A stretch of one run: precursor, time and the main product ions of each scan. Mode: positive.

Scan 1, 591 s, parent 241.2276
strong (>30%): 107.9653 174.9366 217.0379 219.0328 241.2307
medium (5-30%): 201.0314

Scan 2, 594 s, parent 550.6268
strong (>30%): 326.3007 550.6260
medium (5-30%): 162.9416 211.1901 221.9100 226.9423 230.9266 280.8985 282.2334 298.2800 298.3498 326.3273 327.3413 354.3387 369.8394 418.9348 548.4587 548.5240

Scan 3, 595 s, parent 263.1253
strong (>30%): 163.1220 263.1270
medium (5-30%): 219.8557 221.1168 222.1768

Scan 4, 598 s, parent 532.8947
strong (>30%): 90.9761 90.9923 158.9617 162.9444 204.8652 219.0986 226.9564 228.9530 230.9208 232.0192 236.1637 306.1177 396.1082 484.8336 524.8387 530.3206 531.3400
medium (5-30%): 294.9349

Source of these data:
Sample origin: Homo sapiens
Instrument: maXis
Material: hand skin swab
Clinical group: healthy
Method: C18 reverse phase, ESI positive, maXis
Extract: ethanol-water (1:1)
Dataset: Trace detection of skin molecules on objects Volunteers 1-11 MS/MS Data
